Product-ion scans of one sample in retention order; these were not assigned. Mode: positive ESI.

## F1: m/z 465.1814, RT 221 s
high, > 40 %: 387.2029	409.0771	433.1676 | low, ≤ 10 %: 331.1292

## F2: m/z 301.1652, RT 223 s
high, > 40 %: 259.1336	283.1703	283.2059

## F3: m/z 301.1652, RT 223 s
high, > 40 %: 283.1478 | mid, 10–40 %: 241.2171	255.1566	259.1433	273.2359 | low, ≤ 10 %: 227.1913	243.1259	257.1308	265.1697	284.2495

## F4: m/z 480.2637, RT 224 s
high, > 40 %: 369.1843	407.1031	424.1299	463.1649 | mid, 10–40 %: 97.0644	168.0951	180.0420	300.8725	462.3490	480.2658

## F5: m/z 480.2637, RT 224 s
high, > 40 %: 463.2141 | mid, 10–40 %: 400.3789	462.4819	471.7453 | low, ≤ 10 %: 420.2085	421.1997	424.1983	425.1372	461.3036	472.4573

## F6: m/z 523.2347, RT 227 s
high, > 40 %: 465.1542 | mid, 10–40 %: 463.1389	505.1213	506.2426 | low, ≤ 10 %: 331.1881	425.3578	435.2123	479.2766	487.3232	514.8823

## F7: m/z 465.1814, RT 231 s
high, > 40 %: 387.2220	433.1860 | mid, 10–40 %: 409.1828 | low, ≤ 10 %: 331.2118

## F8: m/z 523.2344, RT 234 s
high, > 40 %: 465.1344 | mid, 10–40 %: 463.2653	505.3044	506.2260 | low, ≤ 10 %: 435.2444	445.2983	504.6622	514.9147

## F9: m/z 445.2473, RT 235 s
high, > 40 %: 427.3175	428.3101 | mid, 10–40 %: 429.2528 | low, ≤ 10 %: 385.3323

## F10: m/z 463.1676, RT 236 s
high, > 40 %: 407.1035	463.1722 | mid, 10–40 %: 275.0090	351.0406

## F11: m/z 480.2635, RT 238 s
high, > 40 %: 369.1849	407.1034	424.1313	463.1665 | mid, 10–40 %: 133.0868	180.0431	181.0272	195.0425	313.1176	351.0378

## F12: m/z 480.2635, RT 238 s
high, > 40 %: 463.1903 | mid, 10–40 %: 400.2798	462.3681	471.7969	472.4161	480.2592 | low, ≤ 10 %: 424.1376	425.2206

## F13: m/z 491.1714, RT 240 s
high, > 40 %: 449.1313 | mid, 10–40 %: 393.1151	435.1379 | low, ≤ 10 %: 473.3800

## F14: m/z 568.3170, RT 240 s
high, > 40 %: 121.0649	133.0862	291.2327 | mid, 10–40 %: 102.0674	131.0706	147.0804	165.0916	177.1125	247.2067	481.1760

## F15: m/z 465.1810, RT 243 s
high, > 40 %: 387.1811	409.1305	433.1242 | low, ≤ 10 %: 331.1491

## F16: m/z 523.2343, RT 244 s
high, > 40 %: 465.1583 | mid, 10–40 %: 463.1744	505.3511	506.1683 | low, ≤ 10 %: 433.1733	479.1371	515.1678

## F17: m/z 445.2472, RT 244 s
high, > 40 %: 427.2608	428.3028 | mid, 10–40 %: 429.1411 | low, ≤ 10 %: 385.2811	409.4218

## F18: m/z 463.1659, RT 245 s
high, > 40 %: 407.1033 | mid, 10–40 %: 275.0089	351.0403	463.1663

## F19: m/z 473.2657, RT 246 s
high, > 40 %: 133.0864	409.1765 | mid, 10–40 %: 102.0917	121.0650	165.0908	177.1122	247.2060	291.2346	332.1900	372.2209

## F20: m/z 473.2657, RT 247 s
high, > 40 %: 467.4456 | mid, 10–40 %: 425.4228	455.3494 | low, ≤ 10 %: 372.2900	409.4567	413.0603	456.2841	468.2498

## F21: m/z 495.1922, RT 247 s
high, > 40 %: 313.1212	369.1842	439.1297	495.1918 | mid, 10–40 %: 181.0267	195.0425	283.1104 | low, ≤ 10 %: 127.0159	179.0475	209.0582

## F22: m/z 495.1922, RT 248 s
high, > 40 %: 439.1423 | mid, 10–40 %: 369.2213

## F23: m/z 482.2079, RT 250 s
high, > 40 %: 465.2231 | mid, 10–40 %: 440.2566	464.4928 | low, ≤ 10 %: 473.1115

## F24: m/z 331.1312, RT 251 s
high, > 40 %: 175.0397	231.0794	275.0849 | mid, 10–40 %: 313.2159 | low, ≤ 10 %: 83.0693	181.0375	227.1331	271.1704

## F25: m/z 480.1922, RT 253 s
high, > 40 %: 463.1508 | mid, 10–40 %: 471.9457 | low, ≤ 10 %: 424.1746

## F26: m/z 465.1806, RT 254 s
high, > 40 %: 387.1766	409.0804	433.1296

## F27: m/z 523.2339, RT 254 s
high, > 40 %: 465.2411 | mid, 10–40 %: 505.2561 | low, ≤ 10 %: 365.0533	463.3089

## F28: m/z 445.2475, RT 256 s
high, > 40 %: 385.1957	427.3881	428.4487	429.2727 | mid, 10–40 %: 225.0612	313.2820	333.2586	357.2372	387.1393	389.1378

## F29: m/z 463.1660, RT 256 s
high, > 40 %: 407.1035 | mid, 10–40 %: 275.0090	351.0405	463.1664

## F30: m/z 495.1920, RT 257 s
high, > 40 %: 313.1213	369.1843	439.1298	495.1924 | mid, 10–40 %: 127.0160	179.0476	181.0268	195.0426	283.1105 | low, ≤ 10 %: 209.0583

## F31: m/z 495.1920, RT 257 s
high, > 40 %: 439.1157 | mid, 10–40 %: 369.1885

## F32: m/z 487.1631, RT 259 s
high, > 40 %: 440.0663	482.0456 | mid, 10–40 %: 469.3000

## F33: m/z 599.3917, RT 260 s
high, > 40 %: 216.1326	298.1943	385.2776	467.3209 | mid, 10–40 %: 184.1407	302.1887	416.2418	499.3165 | low, ≤ 10 %: 159.0507	538.4160

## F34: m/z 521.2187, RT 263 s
high, > 40 %: 461.1872	503.3809	504.4225 | mid, 10–40 %: 391.9518	444.3642	463.4044	469.4667	477.2646	485.3725	502.6015

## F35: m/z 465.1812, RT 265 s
high, > 40 %: 387.2179	433.1325 | mid, 10–40 %: 409.1439 | low, ≤ 10 %: 331.1509	465.1835

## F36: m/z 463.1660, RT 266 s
high, > 40 %: 407.1035 | mid, 10–40 %: 275.0090	351.0405	463.1663

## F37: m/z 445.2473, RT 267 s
high, > 40 %: 427.2980	429.1877 | mid, 10–40 %: 109.1028	171.2044	357.1989	383.4543	385.1342	399.3417	409.2378	428.2976

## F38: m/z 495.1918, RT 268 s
high, > 40 %: 439.1497 | mid, 10–40 %: 369.2232

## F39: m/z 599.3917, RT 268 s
high, > 40 %: 184.1685	216.0896	298.1745	499.3189 | mid, 10–40 %: 302.2169	385.2793	467.4828 | low, ≤ 10 %: 166.1578	459.3801

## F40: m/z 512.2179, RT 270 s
high, > 40 %: 495.2734 | mid, 10–40 %: 467.2611	494.3458 | low, ≤ 10 %: 452.4041	456.1728	496.1689	503.3207

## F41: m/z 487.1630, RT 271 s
high, > 40 %: 431.2746 | mid, 10–40 %: 375.1841	425.2167	426.2158	427.2567	439.9467	469.2713	478.9179	482.0776 | low, ≤ 10 %: 470.4052

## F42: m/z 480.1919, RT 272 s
high, > 40 %: 463.1658	471.8912 | low, ≤ 10 %: 408.8082	423.1255	424.1590	462.4761

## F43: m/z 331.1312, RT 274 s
high, > 40 %: 175.0521	231.0753	275.0829 | mid, 10–40 %: 83.0765 | low, ≤ 10 %: 181.0266	227.0794	313.1528

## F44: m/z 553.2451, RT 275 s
high, > 40 %: 495.1829 | mid, 10–40 %: 544.8998 | low, ≤ 10 %: 425.2302	474.8868	493.0784	535.3503

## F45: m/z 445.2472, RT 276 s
high, > 40 %: 268.9269	299.1691	309.1570	315.1267	357.3451	427.3628	429.1837 | mid, 10–40 %: 237.1007	285.3133	383.3646

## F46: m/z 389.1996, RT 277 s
high, > 40 %: 333.1369 | mid, 10–40 %: 332.1346	389.1997 | low, ≤ 10 %: 175.0158	176.0196	177.0203	233.0834	277.0737

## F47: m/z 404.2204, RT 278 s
high, > 40 %: 387.2510 | mid, 10–40 %: 115.0833	330.2162	341.1161	349.2622	369.2748	386.2648 | low, ≤ 10 %: 347.2080	360.2741	385.2324

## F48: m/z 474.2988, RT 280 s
high, > 40 %: 457.1990 | mid, 10–40 %: 387.2363	397.2694	439.1268	456.2596	468.0083 | low, ≤ 10 %: 414.2479	415.1173	416.1696	417.1087

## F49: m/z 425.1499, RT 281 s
high, > 40 %: 407.1677 | mid, 10–40 %: 122.9977	295.1870	325.1540	337.1077	365.1466	367.2015	389.2841	408.2699 | low, ≤ 10 %: 395.2364

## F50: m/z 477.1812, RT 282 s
high, > 40 %: 421.1418 | mid, 10–40 %: 393.0729 | low, ≤ 10 %: 449.2313	459.3148

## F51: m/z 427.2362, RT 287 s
high, > 40 %: 315.2657	409.3062	427.2308 | mid, 10–40 %: 185.2067	269.2680	295.1272	339.2124	367.2145	369.2069	410.3169

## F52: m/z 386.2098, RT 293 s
high, > 40 %: 369.1884 | mid, 10–40 %: 351.2789	354.3426	368.1906 | low, ≤ 10 %: 102.0857	197.9247	323.2581	325.9502	327.1896	341.1439

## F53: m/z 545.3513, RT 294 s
high, > 40 %: 485.0438	527.2757	528.3179 | mid, 10–40 %: 415.2471	457.2206	487.3365	488.1886	489.1490	503.1945	509.4648

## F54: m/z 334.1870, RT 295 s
high, > 40 %: 316.2311	317.1647 | mid, 10–40 %: 97.0723	99.0518	101.0504	113.1387	115.0975	149.1222	171.0471	299.2722

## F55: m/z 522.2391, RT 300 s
high, > 40 %: 449.1544 | mid, 10–40 %: 466.2139	504.6770	505.4221 | low, ≤ 10 %: 462.2535	503.7149	513.3009

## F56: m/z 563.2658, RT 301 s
high, > 40 %: 507.2446 | mid, 10–40 %: 503.1477	505.2995	545.3205	546.2578 | low, ≤ 10 %: 433.2723	465.3170	476.9331	489.0879	519.2968

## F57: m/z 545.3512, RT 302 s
high, > 40 %: 489.1307 | mid, 10–40 %: 357.2200	415.1612	485.1220	510.3649	527.3613	528.2285 | low, ≤ 10 %: 471.2569	513.2516	526.6704

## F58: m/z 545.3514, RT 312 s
high, > 40 %: 536.2440	536.9809 | mid, 10–40 %: 489.1770	527.3505 | low, ≤ 10 %: 322.1708	344.0454	366.4249	485.2314	507.5826	528.2859

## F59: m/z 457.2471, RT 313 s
high, > 40 %: 156.1387	213.0086 | mid, 10–40 %: 457.2453 | low, ≤ 10 %: 157.1417	325.1621	401.0339

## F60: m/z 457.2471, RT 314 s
high, > 40 %: 212.9543	397.1602	401.1497	439.2507 | mid, 10–40 %: 325.1994	327.0975	369.2601	399.2684	413.1527	440.3264

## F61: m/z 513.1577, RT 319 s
high, > 40 %: 213.0087	457.0960 | mid, 10–40 %: 401.0331 | low, ≤ 10 %: 245.0947	513.1588

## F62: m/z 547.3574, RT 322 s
high, > 40 %: 487.3138	529.3181	530.4069 | mid, 10–40 %: 473.3913	488.2798	489.4055	512.2803	538.6006	541.1481 | low, ≤ 10 %: 498.9249

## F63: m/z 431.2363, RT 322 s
high, > 40 %: 319.1104	375.1734 | mid, 10–40 %: 263.0475

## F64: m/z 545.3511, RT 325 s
high, > 40 %: 341.2051	383.4659	398.2940	415.4195	485.1296	527.4094	528.3762 | mid, 10–40 %: 231.0232	272.3204	471.2578

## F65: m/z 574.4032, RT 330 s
high, > 40 %: 425.3553	497.2928	539.4118	556.3409	557.3078 | mid, 10–40 %: 487.4582	513.9836	515.1804	530.3916	565.2014

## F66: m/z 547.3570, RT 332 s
high, > 40 %: 487.2319	529.3772	530.4338	538.1902 | mid, 10–40 %: 474.8827	488.2850	528.7469	538.9641	541.0902 | low, ≤ 10 %: 503.1646

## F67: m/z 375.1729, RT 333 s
high, > 40 %: 263.0479	319.1107	375.1740

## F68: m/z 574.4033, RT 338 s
high, > 40 %: 556.3327	557.3294 | mid, 10–40 %: 425.2282	524.8380	539.2530 | low, ≤ 10 %: 487.2340	497.1833	514.3789	520.4781	529.4492

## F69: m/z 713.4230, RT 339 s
high, > 40 %: 298.1701	499.3333 | mid, 10–40 %: 216.1172	581.4061 | low, ≤ 10 %: 416.2283

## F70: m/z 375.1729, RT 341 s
high, > 40 %: 263.0479	319.1106	375.1739

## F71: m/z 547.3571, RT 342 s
high, > 40 %: 538.2445 | mid, 10–40 %: 529.3699	538.9278 | low, ≤ 10 %: 474.8410	475.5552	487.2692	530.3891

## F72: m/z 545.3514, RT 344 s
high, > 40 %: 487.3468	527.4415	528.3373 | mid, 10–40 %: 359.2396	367.3535	387.2289	475.5217	517.2636	524.6168	537.0125

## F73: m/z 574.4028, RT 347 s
high, > 40 %: 556.3521	557.3448 | mid, 10–40 %: 451.4291	452.3529	497.3357	539.3107	565.6963 | low, ≤ 10 %: 487.3086	514.1710	538.2899

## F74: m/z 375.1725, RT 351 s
high, > 40 %: 263.0483	319.1111	375.1745 | mid, 10–40 %: 320.1146 | low, ≤ 10 %: 264.0516

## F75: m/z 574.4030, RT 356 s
high, > 40 %: 539.3489	557.4588 | mid, 10–40 %: 207.1704	255.1046	480.6628	481.5802	497.3644	514.3749	515.2783	556.4901

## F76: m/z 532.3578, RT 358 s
high, > 40 %: 375.1736	431.2361 | mid, 10–40 %: 133.0865	165.0916	233.1908	277.2173	487.2997 | low, ≤ 10 %: 121.0652	177.1129	403.2346

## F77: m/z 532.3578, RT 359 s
high, > 40 %: 487.3032	515.4167 | mid, 10–40 %: 431.3071

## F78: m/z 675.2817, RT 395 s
high, > 40 %: 563.1566	619.2196 | mid, 10–40 %: 333.0845	389.1476	507.0934	562.1625	618.2255	675.2834 | low, ≤ 10 %: 200.9898

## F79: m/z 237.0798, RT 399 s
high, > 40 %: 219.1622 | mid, 10–40 %: 104.0998	177.0561	179.1942	191.2084	195.2469 | low, ≤ 10 %: 109.0935	123.1073	167.1850	220.2254

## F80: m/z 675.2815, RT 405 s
high, > 40 %: 563.1567	619.2194 | mid, 10–40 %: 389.1476	507.0937	562.1626	618.2256	675.2836 | low, ≤ 10 %: 333.0847

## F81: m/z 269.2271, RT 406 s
high, > 40 %: 173.1373	185.0991	199.0972	213.1636	227.1718 | mid, 10–40 %: 159.0825	161.1985	187.1484	241.1869	251.2095

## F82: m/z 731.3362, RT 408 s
high, > 40 %: 617.2214	673.2845 | mid, 10–40 %: 561.1641 | low, ≤ 10 %: 146.1148	203.8306	254.3151	341.2526	350.3328	472.3661	692.9645

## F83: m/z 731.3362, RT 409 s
high, > 40 %: 673.2795 | mid, 10–40 %: 713.5367	714.5529 | low, ≤ 10 %: 654.4576	671.3752	675.3807	712.4884

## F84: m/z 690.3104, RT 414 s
high, > 40 %: 613.3666	672.5482	673.6008 | mid, 10–40 %: 630.3391	631.4164	632.3530	647.5616	671.4764 | low, ≤ 10 %: 505.2599	553.4146

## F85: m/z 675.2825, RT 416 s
high, > 40 %: 563.1566	619.2192 | mid, 10–40 %: 389.1475	507.0931	562.1620	618.2243	675.2808 | low, ≤ 10 %: 333.0842

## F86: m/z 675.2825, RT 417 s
high, > 40 %: 619.2613 | mid, 10–40 %: 618.5065 | low, ≤ 10 %: 563.1741	568.8713

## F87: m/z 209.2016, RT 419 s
high, > 40 %: 191.1368 | mid, 10–40 %: 135.1199	139.0952	149.0531	151.1050	152.1877	167.2023	182.1615 | low, ≤ 10 %: 153.1332	177.1276

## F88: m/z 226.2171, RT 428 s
high, > 40 %: 86.0666	100.0941	141.1179	166.1312	167.1996	208.0781 | mid, 10–40 %: 123.0992	168.1627	180.1716	209.2368

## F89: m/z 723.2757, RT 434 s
high, > 40 %: 367.0639	437.1424 | mid, 10–40 %: 245.0947	311.0013	423.1269	667.2142	723.2768 | low, ≤ 10 %: 381.0796	611.1507

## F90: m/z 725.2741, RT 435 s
high, > 40 %: 369.0607	439.1393 | mid, 10–40 %: 245.0946	312.9979	367.0637	368.0671	425.1244	438.1457	669.2115	725.2745

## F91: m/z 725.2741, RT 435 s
high, > 40 %: 669.2796 | mid, 10–40 %: 369.0535	439.1342	668.3420 | low, ≤ 10 %: 425.1633	613.2895	667.4289	707.5073

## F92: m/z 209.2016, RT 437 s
high, > 40 %: 191.1895	209.1991 | mid, 10–40 %: 139.1154	149.0547	167.1295	182.1894 | low, ≤ 10 %: 113.1498	151.1816	153.1908	163.1825

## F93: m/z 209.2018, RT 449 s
high, > 40 %: 182.2004	191.0972 | mid, 10–40 %: 148.9895	167.1517 | low, ≤ 10 %: 135.1412	151.1547	163.1607

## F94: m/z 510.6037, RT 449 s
high, > 40 %: 163.1174	191.0903	192.0964	210.1293 | mid, 10–40 %: 164.1236	193.1024 | low, ≤ 10 %: 133.0845	134.0907	162.1112

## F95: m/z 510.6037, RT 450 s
high, > 40 %: 210.1144 | mid, 10–40 %: 163.1173	191.1037	192.1075	193.1120	463.6515	491.6514 | low, ≤ 10 %: 209.1957	211.0893	493.4879

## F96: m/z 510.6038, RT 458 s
high, > 40 %: 163.1174	192.0964	210.1294 | mid, 10–40 %: 164.1236	191.0903	193.1024 | low, ≤ 10 %: 133.0845	134.0908	162.1111

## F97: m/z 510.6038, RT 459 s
high, > 40 %: 210.1342	491.6943	492.6563 | mid, 10–40 %: 163.1531	191.1441	192.1085	193.0923	463.6794	464.6747 | low, ≤ 10 %: 493.4873

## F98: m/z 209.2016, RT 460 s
high, > 40 %: 191.1827 | mid, 10–40 %: 139.1743	149.1249	151.1384	152.1379	167.0857	192.1800 | low, ≤ 10 %: 135.1670	153.1226	163.1385

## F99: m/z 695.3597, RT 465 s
high, > 40 %: 686.7473 | low, ≤ 10 %: 525.4882	637.5620	658.8763	667.8201	677.8596

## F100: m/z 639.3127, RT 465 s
high, > 40 %: 583.2509 | mid, 10–40 %: 526.1849	527.1879	582.2485	639.3148 | low, ≤ 10 %: 337.0254	393.0876	394.0913	395.0928

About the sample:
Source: Homo sapiens
Mass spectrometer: LTQ Velos ETD
Clinical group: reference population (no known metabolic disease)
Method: lipidomics LC-MS/MS positive mode
Material: cerebrospinal fluid
Data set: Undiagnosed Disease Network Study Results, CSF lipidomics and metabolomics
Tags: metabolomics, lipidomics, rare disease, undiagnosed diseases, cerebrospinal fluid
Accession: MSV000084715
